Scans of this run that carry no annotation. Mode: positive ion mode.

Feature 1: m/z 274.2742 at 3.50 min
#mass/charge  I(rel)
84.0335  693
86.0860  520
99.0016  718
109.0946  421
110.0653  396
120.0743  569
129.0466  470
144.0606  767
167.1378  470
214.1115  446
231.9660  792
233.1250  718
237.0220  421
241.0833  594
252.0416  495
253.1200  718
254.2483  1139
255.2470  2425
256.2674  495
258.1027  544
272.2636  520
274.2764  9999

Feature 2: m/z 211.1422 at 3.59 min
#mass/charge  I(rel)
84.0246  218
86.0871  857
87.0908  381
98.0524  1129
99.8936  163
112.0476  408
138.1270  449
154.0630  517
165.1264  258
167.9483  204
183.1505  776
192.0921  218
211.1414  9999

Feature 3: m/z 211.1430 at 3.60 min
#mass/charge  I(rel)
86.0879  1144
114.0870  413
115.0315  366
124.0514  223
138.1227  1017
153.0533  556
154.0703  445
163.1150  525
170.0626  366
183.1458  509
194.0977  429
201.0977  620
204.9964  397
211.1414  9999

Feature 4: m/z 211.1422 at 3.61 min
#mass/charge  I(rel)
84.9527  241
86.0889  456
98.0534  1474
114.0856  603
125.1020  188
131.9742  416
138.1262  429
139.1203  523
140.1464  281
150.9868  335
151.0595  255
154.0485  308
154.0712  1153
166.1158  268
169.0883  228
170.0000  308
179.0308  255
183.1479  804
207.0185  523
211.1409  9999

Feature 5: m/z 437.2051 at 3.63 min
#mass/charge  I(rel)
101.0193  1103
136.0706  2345
158.9916  506
159.1074  529
203.1008  9999
204.0896  713
207.1104  1770
229.1359  575
235.1115  713
237.0918  552
265.0531  506
266.9089  666
267.0938  506
290.1114  506
306.0085  552
336.8950  666
356.1019  575
366.1646  989
366.9883  666
376.1915  506
388.0969  804
409.2333  529

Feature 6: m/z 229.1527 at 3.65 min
#mass/charge  I(rel)
88.0353  520
93.0122  425
113.0646  473
138.8982  544
141.0988  544
169.0972  638
172.0269  615
174.9811  756
181.0900  1229
183.1438  662
184.0924  520
187.0417  756
189.1134  1088
206.0748  473
211.1394  945
217.0755  709
222.0259  425
229.1515  9999

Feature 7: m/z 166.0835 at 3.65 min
#mass/charge  I(rel)
84.9520  3396
94.0586  381
100.9879  489
102.9657  761
119.0811  326
119.9492  543
120.0748  9999
120.9724  598
125.0682  924
125.9801  1168
131.0462  978
132.0418  707
137.1284  679
139.0690  652
139.1096  571
143.9832  408
149.0532  489
155.0574  842

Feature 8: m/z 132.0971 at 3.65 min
#mass/charge  I(rel)
75.0191  568
86.0889  9999
92.9422  631
116.0674  1356
116.9676  599
129.0273  1009
132.0976  3249

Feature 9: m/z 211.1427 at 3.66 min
#mass/charge  I(rel)
86.0867  1170
97.0505  172
98.0525  437
105.0195  468
113.9623  343
114.0872  998
125.9819  390
146.0275  406
149.0053  281
149.0682  265
154.0728  250
155.0769  390
155.1480  749
167.1452  250
168.1499  265
183.1468  1404
185.1058  406
190.9565  328
211.1410  9999

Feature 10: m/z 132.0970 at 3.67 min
#mass/charge  I(rel)
86.0892  9999
87.0801  1055
115.0812  1020

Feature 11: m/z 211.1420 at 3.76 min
#mass/charge  I(rel)
82.9428  198
86.0532  265
86.0905  1446
86.9685  198
98.0541  1030
114.0848  312
115.0884  265
143.9942  208
145.9889  227
155.0736  274
155.1532  208
158.9925  274
160.0059  246
170.9500  208
175.1251  198
183.1492  312
185.1562  208
187.0225  217
189.9676  227
195.1165  246
209.1292  246
211.1428  9999

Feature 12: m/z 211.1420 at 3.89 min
#mass/charge  I(rel)
86.0894  2057
86.9561  277
92.0053  221
98.0544  461
114.0856  295
129.0880  277
130.9907  258
140.1395  221
143.9931  166
154.0704  480
155.1503  351
156.0721  231
165.1010  249
165.9540  157
181.1305  166
183.1439  535
185.1685  351
193.1004  314
194.1167  231
195.1230  203
207.1181  221
211.1424  9999

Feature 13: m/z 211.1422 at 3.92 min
#mass/charge  I(rel)
86.0885  1150
87.0932  460
98.0442  619
114.0859  460
120.0765  708
138.1221  460
141.0957  460
143.9871  496
152.0602  513
163.0306  336
166.1169  655
182.0801  283
183.1466  726
186.0049  336
196.0673  460
198.1059  513
202.0312  566
211.1415  9999

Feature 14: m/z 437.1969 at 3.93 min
#mass/charge  I(rel)
82.9365  230
84.0771  341
113.9795  304
133.1018  258
174.0030  359
203.1022  1335
208.9117  285
211.1458  580
212.1476  267
229.1560  295
239.0664  276
250.9435  304
271.0430  285
274.0843  239
277.1035  221
329.1026  258
351.1297  285
384.1913  230
387.7138  276
415.2166  285
431.8709  295
437.1912  9999

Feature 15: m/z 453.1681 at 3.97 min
#mass/charge  I(rel)
87.0425  1177
117.0696  735
119.0777  1030
136.9191  882
161.0069  662
169.0914  956
173.9364  1875
208.8608  1544
212.8182  1213
216.0524  662
231.9962  662
259.0083  662
288.0258  772
319.1228  735
329.1724  1066
348.8896  809
389.0215  1030
404.1593  735
411.3162  1066
431.1393  735
434.0883  992
453.1735  9999

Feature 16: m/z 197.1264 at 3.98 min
#mass/charge  I(rel)
98.0577  950
100.0682  475
112.0418  451
120.0772  570
123.1082  665
124.1102  1330
134.9674  428
143.9698  285
145.0370  855
151.1232  428
152.0556  689
154.9372  546
168.0718  522
169.1331  1828
197.1274  9999

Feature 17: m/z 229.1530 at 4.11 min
#mass/charge  I(rel)
87.0558  387
125.0640  508
137.0640  436
142.1029  678
153.1011  460
157.0761  823
181.0959  1186
183.1480  1211
193.0016  678
211.1055  436
229.1514  9999

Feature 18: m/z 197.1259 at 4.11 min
#mass/charge  I(rel)
98.0556  1557
120.0749  1189
120.9843  595
124.1062  510
128.0879  821
130.0839  538
147.0994  680
152.0872  623
163.9708  567
169.1264  1189
170.1324  623
173.0820  1020
181.0858  906
197.1246  9999

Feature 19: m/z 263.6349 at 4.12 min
#mass/charge  I(rel)
84.0378  9999
85.0391  1395
86.0917  1550
90.0465  1033
110.0653  4858
120.0758  775
121.0759  827
142.9989  930
157.1339  801
195.0092  827
198.9915  982
199.1129  1111
203.0837  827
209.0986  2196
210.0991  878
212.0266  775
212.9901  827
227.1119  5400
228.1117  827
235.1008  853
244.1625  1550
245.1329  775

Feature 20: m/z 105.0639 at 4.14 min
#mass/charge  I(rel)
79.0479  3220
103.0483  1297
105.0653  9999

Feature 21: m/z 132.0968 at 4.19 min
#mass/charge  I(rel)
86.0883  9999
88.0359  781
90.8955  751
90.9432  1231
106.0086  961
112.0157  1021
132.0955  1682

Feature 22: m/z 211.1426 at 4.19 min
#mass/charge  I(rel)
86.0869  1870
95.0799  273
114.0863  302
125.9830  331
131.9241  388
136.0811  288
138.0644  316
138.1195  302
143.9942  245
155.1419  417
166.1188  245
175.0083  259
177.0059  273
182.9627  532
189.9975  259
194.1188  216
211.1415  9999

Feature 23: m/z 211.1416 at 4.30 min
#mass/charge  I(rel)
86.0898  648
98.0541  1153
127.0845  411
142.0623  379
149.0018  442
149.9345  395
154.0615  348
155.0799  569
155.1482  1138
171.1094  332
178.1118  506
193.0733  332
211.1425  9999

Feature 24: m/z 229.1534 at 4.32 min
#mass/charge  I(rel)
86.0912  314
126.0508  576
181.0948  1099
183.1492  576
188.0370  707
199.9896  680
201.0059  445
204.9966  602
209.0339  837
211.1069  524
229.1540  9999

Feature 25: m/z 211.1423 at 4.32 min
#mass/charge  I(rel)
86.0903  1750
98.0526  1545
114.0869  1918
120.8989  261
124.0303  242
126.0368  410
148.9612  410
149.0049  466
150.8909  335
154.0733  596
155.0733  615
160.0149  540
162.0102  354
165.0042  428
166.1252  428
182.9982  447
183.1383  354
188.1227  596
190.0844  410
190.9572  354
195.0979  372
211.1395  9999

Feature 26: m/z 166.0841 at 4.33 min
#mass/charge  I(rel)
84.9518  1538
91.0443  360
95.0388  409
103.0462  475
120.0758  9999
121.0654  245
121.0811  327
123.0840  278
125.9806  589
131.0471  589
162.0042  376
166.0857  2863

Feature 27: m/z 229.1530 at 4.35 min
#mass/charge  I(rel)
97.9817  714
99.0007  1755
125.0686  833
129.1037  565
132.0970  655
155.0070  536
160.9476  1071
170.0741  476
173.0753  744
180.0705  744
181.0892  1131
182.1032  863
183.0862  387
183.1426  774
184.1540  833
186.9709  357
229.1528  9999

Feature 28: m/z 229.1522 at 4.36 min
#mass/charge  I(rel)
86.0868  710
99.0005  1598
132.0974  710
141.0997  1124
154.9913  1036
181.0927  1095
184.1247  562
184.9106  621
186.0745  680
187.1685  532
194.0590  799
200.9220  503
204.0473  651
211.1197  532
229.1550  9999

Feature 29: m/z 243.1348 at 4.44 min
#mass/charge  I(rel)
98.0528  704
101.0628  500
110.9723  500
132.0974  523
141.0168  568
151.0483  386
152.1419  841
169.0921  409
186.9957  432
197.0272  1182
198.1375  704
225.2200  477
226.1991  545
227.9766  500
228.2311  727
229.0881  795
233.0309  386
238.0224  568
243.1344  9999

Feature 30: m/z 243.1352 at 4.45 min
#mass/charge  I(rel)
84.0385  1190
118.9156  816
125.0865  612
154.0677  748
164.8665  476
173.9818  816
197.1190  1632
198.1268  544
212.0737  850
215.0254  510
218.1486  1531
222.9684  1327
225.1188  510
239.0408  782
243.1343  9999

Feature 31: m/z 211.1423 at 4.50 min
#mass/charge  I(rel)
84.9495  285
86.0896  1551
98.0546  342
109.0956  247
110.0690  190
138.1167  457
153.0594  162
154.0677  219
156.0736  209
161.0101  333
162.0066  609
186.9922  371
187.0372  181
189.0446  285
190.0455  105
193.9865  209
194.1126  314
211.1413  9999

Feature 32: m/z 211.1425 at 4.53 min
#mass/charge  I(rel)
83.0523  596
86.0472  867
86.0890  1950
98.0520  569
113.9593  569
116.9227  434
127.0848  786
138.1202  1057
139.1246  542
147.0288  461
152.0937  596
154.0760  1084
169.0719  569
171.9805  704
183.1066  569
185.1548  651
206.0329  1382
211.1414  9999

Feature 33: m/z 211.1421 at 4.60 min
#mass/charge  I(rel)
86.0891  1673
98.0539  399
99.0544  494
100.0683  475
114.0855  380
123.0132  304
138.1259  837
139.1291  418
154.0812  456
157.0999  665
166.1192  342
183.1482  418
194.1246  608
201.0050  437
209.1485  399
211.1415  9999

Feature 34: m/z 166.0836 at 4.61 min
#mass/charge  I(rel)
82.0171  231
83.0629  417
84.9549  1034
91.0470  278
93.0619  401
102.0508  278
103.0449  339
104.0532  339
107.0417  309
118.0589  324
120.0751  9999
121.0806  1496
124.0929  555
125.9804  771
135.0243  432
139.0802  401
143.9925  309
144.0038  401
148.0740  355
157.9792  355
163.0637  339

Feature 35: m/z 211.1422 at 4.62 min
#mass/charge  I(rel)
86.0876  1981
87.0938  461
100.9873  577
110.9708  538
140.1355  558
154.0692  231
168.9829  615
172.1679  558
183.1452  615
187.0734  538
194.1217  288
211.1407  9999

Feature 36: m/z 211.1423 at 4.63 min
#mass/charge  I(rel)
81.0603  615
86.0885  952
113.0209  417
113.0644  635
114.0879  853
140.1378  1031
146.9936  317
154.0693  595
155.1467  357
172.0901  456
183.1344  793
184.1444  516
185.1660  377
197.1232  635
211.1413  9999

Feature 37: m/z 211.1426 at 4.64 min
#mass/charge  I(rel)
86.0763  376
86.0892  1316
95.0607  244
98.0539  902
114.0811  489
137.0900  677
138.1305  677
154.0725  1184
156.1535  470
164.0831  432
167.0070  489
169.0089  395
184.1503  395
187.0367  432
211.1416  9999

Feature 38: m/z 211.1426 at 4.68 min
#mass/charge  I(rel)
86.0867  7547
93.0645  4526
98.0511  3773
114.0879  9999
115.0756  5473
126.0886  5473
132.9650  3018
154.0678  5473
155.1512  3207
165.0067  6037
165.1607  5283
167.1500  4152
183.1462  4152
185.1653  3773

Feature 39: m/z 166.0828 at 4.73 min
#mass/charge  I(rel)
84.9517  1837
102.9641  813
114.9638  636
120.0743  9999
131.0422  918
137.1020  1201
143.9968  565
156.0763  530
161.9983  636
162.0153  565
166.0840  6181

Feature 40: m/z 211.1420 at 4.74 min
#mass/charge  I(rel)
84.0732  734
86.0888  1892
98.0541  508
110.0902  734
114.0858  763
125.9788  537
131.9252  734
138.1217  1356
154.0725  791
155.0008  424
155.0724  565
155.1569  989
173.9957  678
183.1440  2259
187.0727  1045
211.1440  9999

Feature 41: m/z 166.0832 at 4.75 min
#mass/charge  I(rel)
84.9534  5063
95.0218  1130
120.0765  9999
121.0786  1004
122.0756  711
122.0851  795
125.9800  1004
134.0080  962
139.1196  1715
140.0433  1339
143.9940  1882
154.0496  1213
161.9994  1799
166.0835  3723

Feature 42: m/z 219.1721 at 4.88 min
#mass/charge  I(rel)
95.0426  540
107.0808  367
117.0499  605
119.0216  648
123.0869  432
133.0349  778
135.0808  432
136.9230  691
145.0942  648
159.0851  864
161.0130  410
177.0152  648
189.1247  1015
190.1168  367
195.9493  432
219.1726  9999

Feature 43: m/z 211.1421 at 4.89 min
#mass/charge  I(rel)
86.0880  787
98.0503  191
114.0858  727
127.0744  274
131.9220  286
138.1256  441
140.1385  310
148.0945  286
153.0272  298
154.0677  226
155.0695  322
165.1324  215
170.9155  179
172.9985  262
174.0032  334
183.1087  250
183.1471  1013
183.9876  346
193.0820  298
193.1224  346
211.1430  9999

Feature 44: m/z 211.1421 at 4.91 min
#mass/charge  I(rel)
86.0885  1684
87.0794  254
97.0951  339
98.0519  497
114.0855  352
141.0809  242
143.9930  242
149.0227  230
154.0294  339
154.0692  230
165.1384  291
183.1413  230
194.1195  218
195.9794  218
197.9908  267
211.1412  9999

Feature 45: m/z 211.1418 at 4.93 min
#mass/charge  I(rel)
74.9209  300
81.0378  549
86.0900  1880
98.0544  1947
127.1163  383
135.1154  516
138.1304  416
152.0546  499
154.0468  383
156.1340  333
165.1340  449
167.0208  649
170.0929  582
175.1180  399
183.1444  316
211.1413  9999

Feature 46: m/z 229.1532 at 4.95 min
#mass/charge  I(rel)
84.0312  1108
115.9960  671
127.9450  583
132.0959  612
134.0034  729
140.0656  671
169.0875  641
170.0822  379
181.0941  962
183.1572  729
186.9252  467
206.8393  379
211.1457  641
229.1534  9999

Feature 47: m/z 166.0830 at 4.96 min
#mass/charge  I(rel)
84.9529  2121
103.0448  1279
105.0610  875
120.0747  9999
121.0785  2290
131.0422  1448
139.1223  572
143.9939  1549
144.0786  1111
151.0719  741
166.0821  2861

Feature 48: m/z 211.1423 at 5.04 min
#mass/charge  I(rel)
86.0894  2241
114.0855  1012
134.0582  434
138.1222  1108
148.0829  458
154.0695  1734
155.1479  313
167.0123  313
168.1329  506
176.0289  771
183.1438  892
204.9914  458
211.1412  9999

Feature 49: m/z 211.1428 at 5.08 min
#mass/charge  I(rel)
86.0915  402
87.0880  937
98.0555  1606
99.0579  420
114.0864  210
138.1204  402
144.0677  344
155.1470  344
167.9483  325
182.9955  784
183.1487  402
185.0676  325
195.1220  593
197.1073  420
206.9427  344
211.1410  9999

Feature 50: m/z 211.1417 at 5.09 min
#mass/charge  I(rel)
86.0861  931
96.0746  648
114.0879  445
124.1076  506
138.1246  769
144.9838  526
154.0702  425
155.1499  324
165.0065  445
170.8990  567
183.0128  466
183.1453  526
194.1127  445
195.1054  466
211.1413  9999

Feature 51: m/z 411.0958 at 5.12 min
#mass/charge  I(rel)
115.0431  332
172.9811  230
183.0209  384
223.1526  230
224.0340  332
245.0679  243
246.9817  307
248.9431  358
270.9326  230
275.0519  473
284.0369  256
296.0317  269
327.0563  256
336.3894  384
337.0548  269
348.0656  435
361.0490  243
365.1608  358
381.1186  307
392.8032  448
395.1593  256
411.0967  9999

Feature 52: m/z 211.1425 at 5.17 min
#mass/charge  I(rel)
80.9415  431
86.0898  3188
98.0576  413
110.9668  319
134.8752  450
138.1203  544
154.0657  206
156.9812  694
166.0145  544
171.1093  582
183.1535  469
185.1028  469
211.1414  9999

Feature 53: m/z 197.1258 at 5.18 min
#mass/charge  I(rel)
74.9175  559
98.0557  586
120.0746  670
124.1061  1815
133.9609  615
149.9639  643
152.9498  475
154.0721  1173
154.1249  782
169.1324  1257
169.9826  950
174.9657  978
197.1261  9999

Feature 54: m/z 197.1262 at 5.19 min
#mass/charge  I(rel)
84.9522  560
98.0559  666
122.0176  560
154.0708  1200
159.0990  773
169.1282  880
170.0101  293
172.9763  693
173.0768  773
193.0315  507
197.1253  9999

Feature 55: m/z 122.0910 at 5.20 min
#mass/charge  I(rel)
79.0501  843
105.0649  9999
106.0689  1067
108.0048  955
122.0919  7441

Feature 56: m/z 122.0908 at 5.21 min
#mass/charge  I(rel)
82.0672  389
93.0182  389
97.0242  708
103.0465  832
105.0639  9999
106.0683  1487
106.8619  460
107.0164  354
113.9576  496
122.0908  2495

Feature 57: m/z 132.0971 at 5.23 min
#mass/charge  I(rel)
74.9299  613
78.9912  640
86.0887  9999
87.0936  693
87.9960  773
116.0298  720
116.0660  640
117.0039  666
132.0950  1974

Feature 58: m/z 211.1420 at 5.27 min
#mass/charge  I(rel)
84.9515  558
86.0869  837
98.0508  1142
114.0849  457
123.1145  762
126.0821  939
149.9358  507
153.0554  355
154.0660  1117
160.0693  431
183.1472  558
187.0743  1066
204.9047  837
211.1422  9999

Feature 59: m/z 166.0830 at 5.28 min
#mass/charge  I(rel)
84.9542  2241
94.0586  366
120.0745  9999
120.1321  560
121.0682  453
124.0840  625
125.9825  1034
135.0900  474
139.1205  690
143.9909  1078
146.9949  410
152.0654  431
153.0520  625

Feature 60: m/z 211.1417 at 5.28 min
#mass/charge  I(rel)
86.0870  2241
110.0645  582
114.0923  733
154.0709  496
155.9547  582
183.1394  776
185.0504  259
211.1411  9999

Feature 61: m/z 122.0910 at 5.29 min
#mass/charge  I(rel)
93.0631  393
103.0475  1197
105.0636  9999
106.0677  655
122.0916  2851

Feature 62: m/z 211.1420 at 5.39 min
#mass/charge  I(rel)
74.9221  324
86.0898  1322
98.0573  1484
99.9250  324
127.0836  324
130.9949  310
138.1187  729
145.0779  405
154.0729  432
155.1489  432
156.1525  324
165.0693  324
172.0000  418
173.1272  310
174.0412  243
183.1526  931
184.0145  243
187.0630  580
193.1525  270
195.1287  229
209.0431  472
211.1417  9999

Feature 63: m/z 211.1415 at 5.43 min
#mass/charge  I(rel)
84.0712  388
86.0895  1048
114.0888  375
135.9887  298
162.0099  246
166.1215  310
167.9789  259
169.0922  298
176.0842  556
183.1529  298
184.0232  336
185.1056  310
193.1806  233
211.1412  9999

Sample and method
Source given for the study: Homo sapiens
Instrument: maXis
Study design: Culture supernatant extracts of human microbiome project bacterial isolates were profiled by LC-MS. Isolates were grown aerobically or anaerobically in different media (BHI, RCM, TSB), with blanks and QC included.
Method: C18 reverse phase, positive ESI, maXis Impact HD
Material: culture supernatant
Medium: tryptic soy broth
Setting: aerobic
Strain: Staphylococcus epidermidis M23864:W2
Extract: SPE, 100% methanol elution
Study: HMP cultures full set
MassIVE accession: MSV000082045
